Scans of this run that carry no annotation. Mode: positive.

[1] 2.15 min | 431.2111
84.0451 (69), 111.0811 (82), 128.1019 (51), 147.0738 (63), 148.0474 (58), 191.0437 (45), 227.0609 (47), 228.0224 (55), 233.0905 (79), 251.1090 (57), 257.1496 (100), 258.1599 (52), 269.1178 (61), 275.1616 (98), 295.1357 (49), 359.1207 (70), 397.1710 (54), 403.0641 (54)

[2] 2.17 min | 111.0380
96.0082 (100), 99.0121 (98), 111.0396 (79)

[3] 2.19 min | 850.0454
212.9145 (45), 230.9586 (42), 247.9333 (41), 297.1403 (60), 303.0082 (54), 342.1031 (42), 342.9936 (51), 359.9423 (36), 563.9595 (52), 612.9917 (50), 635.9417 (42), 642.9039 (36), 690.1812 (36), 691.3882 (40), 702.0505 (40), 727.9153 (40), 773.7927 (37), 808.0007 (100)

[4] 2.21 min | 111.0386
87.0031 (48), 88.0211 (100), 96.0086 (62), 97.0262 (40), 99.0169 (64)

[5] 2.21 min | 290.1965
119.0689 (34), 121.0248 (41), 123.0408 (32), 124.0506 (31), 139.0361 (85), 140.0480 (50), 145.0464 (81), 178.9693 (32), 179.0704 (37), 180.0774 (50), 205.0094 (40), 227.0748 (35), 246.8952 (35), 251.2341 (41), 253.1377 (40), 255.2105 (33), 287.7003 (38), 290.1927 (100)

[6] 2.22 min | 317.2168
111.0836 (19), 116.0641 (19), 126.1027 (26), 129.0509 (27), 144.1219 (28), 149.0553 (21), 156.0676 (15), 185.0438 (26), 203.0841 (18), 225.1407 (18), 233.0479 (26), 240.1634 (26), 260.0060 (20), 263.0344 (17), 275.0099 (24), 299.2004 (17), 312.0090 (16), 317.2188 (100)

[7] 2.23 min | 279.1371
83.0873 (20), 107.0909 (23), 116.0200 (34), 130.0482 (35), 131.0390 (25), 144.0088 (26), 146.0128 (22), 149.0261 (37), 162.0216 (100), 173.1270 (25), 240.1694 (21), 242.1302 (22), 244.1073 (24), 245.1396 (23), 261.9650 (21), 262.1130 (97), 263.1117 (21), 279.1404 (65)

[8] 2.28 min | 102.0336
79.0177 (80), 88.0222 (69), 97.0359 (62), 99.9618 (20), 102.0336 (100)

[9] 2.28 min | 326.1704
123.1180 (26), 144.0091 (64), 144.9387 (26), 149.0625 (45), 156.0750 (50), 162.0191 (82), 179.0491 (34), 206.0581 (32), 224.1395 (31), 262.1581 (26), 265.0209 (45), 279.0764 (25), 280.1599 (44), 281.7396 (14), 291.2347 (25), 309.1047 (35), 309.2725 (22), 326.1667 (100)

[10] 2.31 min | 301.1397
85.1018 (30), 129.0658 (60), 130.0475 (44), 131.0549 (34), 137.0604 (100), 147.0476 (44), 147.0783 (68), 162.1077 (42), 173.0512 (58), 198.1537 (34), 247.2451 (40), 259.0868 (36), 268.0729 (42), 283.1260 (54), 285.1078 (47), 285.2742 (42), 298.0456 (42), 299.1654 (47)

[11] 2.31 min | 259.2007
125.0979 (50), 146.0417 (49), 147.9312 (39), 156.1367 (100), 156.9480 (27), 157.1423 (33), 162.0064 (28), 166.1135 (20), 181.0845 (22), 216.0121 (50), 223.1376 (15), 225.1108 (42), 229.0350 (36), 242.9812 (33), 243.0834 (35)

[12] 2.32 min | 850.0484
185.0897 (27), 255.9509 (25), 283.1461 (28), 318.9897 (34), 319.9384 (25), 369.1273 (25), 429.9467 (31), 472.9503 (26), 501.1596 (28), 559.9238 (37), 675.9866 (32), 676.9727 (32), 732.9385 (26), 771.9522 (30), 805.1037 (34), 807.9942 (100), 809.0065 (25), 850.0393 (37)

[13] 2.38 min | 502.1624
186.0837 (26), 206.0554 (39), 207.0554 (31), 229.0683 (28), 245.0589 (30), 249.7491 (29), 250.2772 (31), 298.0286 (32), 318.3654 (26), 324.1125 (26), 346.7483 (48), 369.1199 (32), 414.9684 (23), 423.3034 (26), 459.0299 (24), 471.1237 (28), 498.5933 (34), 502.1662 (100)

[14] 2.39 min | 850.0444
186.0864 (19), 250.9098 (21), 252.9323 (17), 254.9756 (16), 288.8987 (22), 301.2254 (16), 302.9184 (16), 314.9975 (22), 371.1929 (28), 402.9883 (26), 429.9512 (20), 805.9677 (19), 807.5599 (16), 808.0027 (100), 809.1086 (24), 810.0192 (22), 828.9753 (16), 850.0536 (40)

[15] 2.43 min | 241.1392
124.0838 (28), 135.0795 (16), 146.1018 (24), 150.9642 (19), 162.9999 (26), 171.0475 (25), 177.9840 (17), 182.9055 (24), 189.0640 (21), 199.1176 (17), 200.9649 (16), 207.0635 (27), 208.0118 (7), 222.1944 (25), 225.1437 (22), 230.2914 (7), 241.1380 (100)

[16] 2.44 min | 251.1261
92.0550 (26), 120.0809 (39), 151.1303 (10), 188.9993 (35), 204.0967 (33), 220.9634 (40), 237.9503 (27), 241.9412 (32), 251.1264 (100)

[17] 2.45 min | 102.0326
84.9552 (41), 88.0204 (100)

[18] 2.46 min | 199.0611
97.1006 (35), 116.9740 (46), 139.1461 (54), 140.0480 (40), 163.0735 (31), 193.8013 (18), 199.0636 (100)

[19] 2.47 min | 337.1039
95.0449 (18), 97.1006 (25), 151.0400 (23), 151.0937 (19), 159.0797 (22), 241.0824 (19), 247.1483 (16), 258.8918 (25), 287.6869 (24), 289.2062 (16), 305.1298 (17), 319.2811 (18), 335.2584 (11), 337.1082 (100)

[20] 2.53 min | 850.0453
267.0800 (37), 299.9362 (42), 317.9326 (29), 404.8499 (28), 430.9243 (26), 507.2014 (39), 510.8793 (29), 597.1388 (27), 656.9677 (27), 659.0635 (31), 704.8187 (26), 705.7215 (34), 774.2961 (33), 807.9042 (33), 807.9933 (100), 809.0098 (30), 831.3978 (29), 850.0533 (75)

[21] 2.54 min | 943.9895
181.1113 (12), 270.0283 (14), 275.0858 (14), 291.0957 (9), 301.1494 (13), 357.0967 (18), 371.9898 (9), 409.1819 (14), 423.1274 (15), 425.1212 (10), 545.6454 (13), 547.0022 (12), 554.8739 (13), 636.9649 (10), 642.9443 (11), 854.0470 (12), 918.8422 (9), 943.9907 (100)

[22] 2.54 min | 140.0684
81.9461 (59), 82.0271 (73), 87.8861 (88), 102.9695 (74), 116.9674 (65), 120.9855 (66), 121.9978 (9), 123.0739 (100)

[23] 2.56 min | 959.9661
123.0453 (36), 140.0669 (55), 209.0770 (48), 209.1172 (38), 335.9066 (30), 343.1446 (44), 345.1435 (34), 345.1841 (43), 372.0742 (37), 501.1844 (33), 518.9993 (29), 829.9713 (33), 835.1165 (30), 859.7222 (36), 888.2188 (37), 897.8129 (33), 927.7885 (34), 959.9656 (100)

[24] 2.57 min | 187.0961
95.0837 (38), 115.1109 (26), 123.0794 (54), 133.0700 (57), 141.0898 (44), 143.0708 (35), 151.0742 (48), 169.0850 (52), 170.0880 (100), 187.0933 (72)

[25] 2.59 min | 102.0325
84.9570 (34), 88.0222 (54), 97.0276 (100), 98.0235 (60)

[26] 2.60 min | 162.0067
84.9570 (74), 123.0540 (57), 139.9821 (100)

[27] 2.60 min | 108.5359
89.2800 (30), 89.5056 (50), 90.9464 (53), 96.0141 (53), 97.5124 (53), 98.5109 (100), 99.5072 (53), 102.6450 (8)

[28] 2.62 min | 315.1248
149.0582 (100), 150.0593 (27), 150.9494 (6), 209.1659 (9), 245.0213 (24), 257.0492 (25), 270.1294 (23), 273.0024 (9), 290.9971 (24), 291.1090 (36), 296.0309 (35), 313.1370 (31)

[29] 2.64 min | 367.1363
101.0580 (39), 168.9982 (36), 169.0525 (37), 192.1388 (29), 193.0686 (33), 195.0622 (100), 208.0692 (37), 235.1588 (38), 236.0895 (50), 305.0950 (43), 313.1266 (37), 326.9746 (30), 329.1313 (73), 335.1636 (44), 342.8500 (26), 347.1183 (28), 349.9203 (31), 365.1507 (47)

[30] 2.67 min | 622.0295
221.0374 (47), 253.0209 (44), 266.9860 (52), 291.0891 (46), 293.1447 (40), 324.9684 (34), 329.2398 (50), 333.1374 (48), 339.9265 (38), 350.9440 (30), 367.2013 (41), 440.9984 (36), 479.2664 (31), 520.9261 (34), 527.9232 (35), 529.1709 (32), 550.2247 (66), 622.0254 (100)

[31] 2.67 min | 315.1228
82.0235 (20), 109.1062 (28), 140.9954 (33), 149.0592 (100), 149.0918 (28), 149.9523 (9), 151.1524 (26), 160.0993 (21), 218.1622 (38), 233.0754 (15), 238.1100 (30), 252.1615 (23), 258.1759 (33), 271.2188 (13), 277.1935 (29), 279.0568 (31), 281.1328 (26), 282.1671 (24)

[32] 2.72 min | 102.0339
88.0235 (44), 90.5253 (100), 92.1924 (38), 99.5290 (41)

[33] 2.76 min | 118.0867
87.0439 (20), 118.0850 (100)

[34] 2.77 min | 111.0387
97.1555 (26), 98.5110 (100), 100.2643 (38), 108.5173 (29), 111.0375 (35)

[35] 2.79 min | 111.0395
88.0204 (64), 96.0087 (55), 99.0133 (100), 108.0187 (64), 108.0890 (12)

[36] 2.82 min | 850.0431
191.0382 (37), 216.9540 (46), 237.9534 (44), 264.9789 (42), 292.0020 (47), 307.0461 (43), 317.9362 (64), 319.9296 (39), 333.1178 (37), 337.9500 (53), 547.0627 (38), 627.0895 (53), 635.9619 (47), 687.1451 (42), 709.2219 (37), 757.1225 (40), 807.9946 (100), 809.0054 (39)

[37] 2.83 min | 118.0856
118.0857 (100), 118.2460 (4)

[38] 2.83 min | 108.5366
87.0012 (47), 98.5110 (100), 98.6307 (22)

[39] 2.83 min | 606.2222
213.1438 (50), 250.1199 (93), 252.1172 (51), 315.1632 (86), 339.1058 (87), 373.1103 (63), 389.0750 (81), 410.0988 (76), 425.1376 (60), 434.1782 (49), 440.2094 (63), 463.0549 (64), 546.8395 (59), 549.1570 (100), 551.1387 (63), 602.9239 (86), 604.2670 (50), 606.2308 (57)

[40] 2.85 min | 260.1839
100.0752 (75), 167.1040 (31), 195.1402 (34), 207.0839 (35), 225.1526 (8), 243.1300 (42), 244.1167 (30), 245.1708 (45), 260.1824 (100)

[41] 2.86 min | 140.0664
84.9596 (100), 85.0138 (8), 95.0837 (51), 97.0614 (58), 120.9811 (42), 132.1679 (34), 140.0680 (48)

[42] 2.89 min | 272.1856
85.0295 (65), 106.0648 (91), 109.0626 (96), 111.0815 (58), 122.0241 (100), 130.0488 (80), 140.0692 (100), 158.0807 (52), 191.1756 (71), 193.0658 (72), 204.9354 (97), 210.8225 (62), 213.1002 (48), 213.1205 (96), 249.0081 (78), 250.9285 (65), 255.1184 (77), 263.0344 (29)

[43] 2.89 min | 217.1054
103.0624 (5), 135.0656 (38), 139.1062 (54), 145.0823 (32), 173.0774 (38), 173.1218 (40), 181.1193 (47), 183.1018 (40), 183.9825 (24), 188.0276 (37), 200.1372 (16), 217.1034 (100)

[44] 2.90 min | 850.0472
236.9547 (38), 281.1326 (50), 301.1079 (57), 309.1048 (32), 331.1396 (42), 333.2121 (34), 370.9821 (39), 563.1792 (30), 579.2091 (43), 593.2104 (34), 593.2927 (48), 635.2551 (31), 675.9610 (44), 699.0409 (39), 747.0041 (41), 807.9985 (100), 808.9838 (35), 850.0521 (71)

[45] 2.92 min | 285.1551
88.0389 (71), 100.9421 (88), 113.0872 (61), 120.0818 (57), 123.0804 (55), 129.0531 (73), 141.9268 (87), 161.0614 (52), 166.1264 (68), 181.0416 (49), 191.0930 (60), 200.1736 (81), 230.1374 (77), 245.1352 (100), 262.1444 (68), 265.0694 (71), 265.2571 (59), 268.2247 (61)

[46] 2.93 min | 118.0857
116.9653 (13), 117.8722 (15), 118.0878 (100)

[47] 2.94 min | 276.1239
97.9900 (15), 111.0808 (100), 112.0828 (30), 120.0666 (18), 142.0169 (17), 160.0263 (16), 184.0823 (18), 187.0612 (15), 202.1135 (13), 221.0520 (23), 226.0394 (18), 229.0923 (14), 251.1080 (17), 258.0863 (20), 258.1693 (13), 259.1156 (15), 260.0990 (15), 269.1183 (39)

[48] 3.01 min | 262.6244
86.9864 (73), 97.0967 (64), 107.0889 (100), 115.0810 (86), 125.0979 (92), 151.0570 (67), 174.1041 (69), 179.1130 (68), 181.1086 (83), 189.1205 (87), 193.1100 (85), 205.0549 (71), 226.9969 (63), 227.1305 (81), 227.1543 (79), 243.1381 (79), 245.1364 (64), 251.1348 (64)

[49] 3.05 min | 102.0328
88.0232 (100), 97.0275 (97)

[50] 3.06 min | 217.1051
104.9946 (42), 137.0668 (29), 148.0884 (24), 158.1532 (45), 163.1141 (44), 164.1465 (33), 177.9946 (42), 199.1315 (25), 199.1652 (26), 217.1029 (100)

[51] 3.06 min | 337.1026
99.0457 (92), 125.1290 (100), 198.1285 (81), 203.1010 (69), 210.1043 (66), 237.0067 (61), 294.8965 (53), 306.9276 (73), 319.2863 (71), 335.1781 (79)

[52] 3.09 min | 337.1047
89.0585 (25), 98.9745 (15), 120.9942 (22), 139.0359 (15), 161.1019 (18), 179.0039 (9), 184.1147 (16), 188.1040 (23), 198.0251 (27), 239.0310 (21), 241.9907 (2), 249.1243 (17), 283.1529 (15), 292.7634 (20), 301.1597 (23), 329.6906 (25), 337.1020 (100)

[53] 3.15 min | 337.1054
104.0679 (40), 115.0384 (35), 125.1024 (49), 127.0399 (38), 175.0734 (36), 215.1249 (39), 235.1131 (43), 252.0477 (46), 252.9385 (36), 285.1468 (35), 297.0479 (30), 315.1033 (31), 319.1745 (22), 319.2811 (31), 321.2271 (38), 335.1855 (33), 335.2620 (33), 337.1060 (100)

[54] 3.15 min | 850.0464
175.9847 (24), 242.9968 (35), 285.0293 (29), 324.9289 (33), 339.9410 (27), 347.1592 (27), 369.1389 (25), 385.0700 (28), 455.0264 (25), 474.1272 (26), 483.3308 (25), 552.2081 (24), 577.1442 (24), 760.0848 (32), 781.4097 (29), 796.4185 (26), 807.9949 (100), 808.9929 (37)

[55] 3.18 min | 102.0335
81.5183 (35), 88.0232 (86), 90.5246 (59), 99.5322 (100)

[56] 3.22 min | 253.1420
99.0793 (46), 101.0580 (5), 144.0092 (37), 151.0986 (34), 163.0735 (32), 165.0903 (38), 175.0997 (18), 175.1444 (41), 178.1644 (34), 211.0968 (50), 212.9668 (36), 253.1395 (100)

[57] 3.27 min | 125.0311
107.9464 (96), 125.0346 (100)

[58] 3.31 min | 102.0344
79.0195 (49), 84.0506 (49), 85.0266 (43), 88.0231 (64), 97.0255 (100), 100.0315 (37)

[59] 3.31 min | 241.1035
89.9538 (3), 131.9806 (29), 179.1104 (19), 183.1395 (41), 200.2019 (29), 222.0729 (40), 241.1041 (100)

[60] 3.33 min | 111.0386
79.0178 (67), 87.0060 (78), 93.0669 (74), 96.0076 (91), 97.0321 (97), 99.0140 (100), 102.0317 (68)

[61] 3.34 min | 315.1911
102.0759 (42), 107.0491 (62), 129.0667 (79), 129.1436 (41), 133.0647 (100), 147.0742 (44), 147.1080 (42), 149.0591 (80), 162.0167 (37), 168.1388 (35), 169.1240 (52), 186.1407 (35), 198.0784 (35), 220.0572 (44), 223.0606 (35), 284.1005 (34), 297.1473 (37), 315.1898 (82)

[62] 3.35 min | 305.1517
76.0369 (35), 99.0794 (37), 113.0619 (37), 144.0140 (40), 145.0968 (42), 162.0257 (97), 185.1115 (36), 189.0924 (43), 194.0395 (54), 240.1573 (45), 245.1149 (43), 245.1380 (100), 251.1334 (53), 254.1383 (42), 259.1382 (52), 260.1569 (53), 282.0736 (37), 305.1501 (46)

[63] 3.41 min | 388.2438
97.0674 (25), 111.0837 (20), 123.0798 (30), 128.1087 (29), 129.1097 (25), 157.0901 (20), 177.0333 (20), 178.1232 (30), 191.1483 (22), 205.1314 (100), 206.1364 (48), 233.0754 (34), 249.8529 (23), 258.9463 (20), 275.1552 (30), 285.0530 (20), 341.2473 (18), 371.1624 (29)

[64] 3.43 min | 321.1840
87.0253 (18), 95.8704 (14), 107.8679 (21), 116.0177 (28), 117.0191 (14), 122.0285 (21), 144.0092 (29), 162.0220 (100), 171.1006 (19), 177.0438 (14), 200.1034 (13), 201.1284 (17), 205.0777 (16), 267.1547 (13), 277.0213 (14), 304.1540 (49), 305.1659 (12), 321.1859 (28)

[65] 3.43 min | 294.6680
87.0439 (33), 98.0983 (22), 99.0810 (41), 107.0848 (27), 133.0997 (25), 140.1115 (22), 149.0966 (21), 152.0801 (24), 155.0981 (22), 163.1192 (21), 206.1510 (100), 240.1387 (25), 243.1523 (23), 278.1573 (21), 278.1872 (22), 286.1648 (27), 287.1678 (23), 293.1438 (55)

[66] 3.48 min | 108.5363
95.0100 (34), 98.5105 (100), 101.4742 (16), 108.5359 (40)

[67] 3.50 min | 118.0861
77.7347 (30), 118.0870 (100)

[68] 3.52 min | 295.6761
99.0804 (46), 103.0241 (18), 144.0235 (17), 147.0839 (17), 162.0236 (42), 163.0228 (24), 197.1505 (19), 201.0157 (17), 207.1596 (87), 219.1734 (16), 236.1629 (35), 244.1616 (100), 244.2473 (18), 244.8037 (16), 255.1502 (16), 286.7066 (20), 287.1679 (33), 295.6753 (52)

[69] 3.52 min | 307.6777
99.1269 (35), 116.0085 (34), 117.0665 (40), 127.0376 (48), 129.0961 (34), 165.1261 (33), 170.1140 (82), 177.1338 (39), 178.1220 (33), 199.1654 (36), 240.1142 (34), 241.1256 (34), 249.1180 (47), 251.1275 (100), 288.9359 (39), 291.1636 (44), 294.1700 (45), 299.1666 (36)

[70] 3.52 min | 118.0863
117.9673 (8), 118.0321 (16), 118.0516 (22), 118.0861 (100)

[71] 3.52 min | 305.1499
90.9749 (49), 91.0014 (52), 95.0856 (48), 113.0577 (100), 138.0578 (47), 141.0379 (44), 144.0140 (68), 186.1190 (43), 195.0293 (49), 197.0779 (49), 197.1310 (47), 198.9915 (57), 199.1177 (44), 205.1005 (59), 207.1240 (56), 245.1405 (62), 274.1437 (51), 297.1507 (59)

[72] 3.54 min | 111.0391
88.0265 (42), 98.5182 (58), 99.0122 (100), 99.5308 (39), 99.7395 (20)

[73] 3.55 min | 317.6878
83.0856 (100), 99.0834 (100), 104.8950 (55), 147.0791 (46), 149.0680 (79), 150.0619 (68), 162.0192 (56), 165.0930 (68), 179.0466 (51), 212.0830 (85), 223.1201 (44), 238.1008 (56), 249.1433 (66), 270.1069 (63), 281.1596 (61), 283.1866 (65), 284.8114 (59), 298.1523 (61)

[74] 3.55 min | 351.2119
85.1000 (40), 87.0532 (47), 137.0949 (36), 147.0767 (45), 237.9321 (47), 241.1474 (34), 249.1527 (41), 265.8633 (46), 271.3073 (48), 275.1750 (35), 289.1794 (42), 290.3604 (29), 293.1311 (33), 301.1945 (40), 315.1811 (32), 335.2840 (40), 349.2227 (40), 351.2153 (100)

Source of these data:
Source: Homo sapiens
Instrument: maXis
Material: skin swab, Armpit
Treatment: personal products before study
Time: week 0.5
Method: C18 positive ESI, maXis Q-TOF
Clinical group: healthy
Project: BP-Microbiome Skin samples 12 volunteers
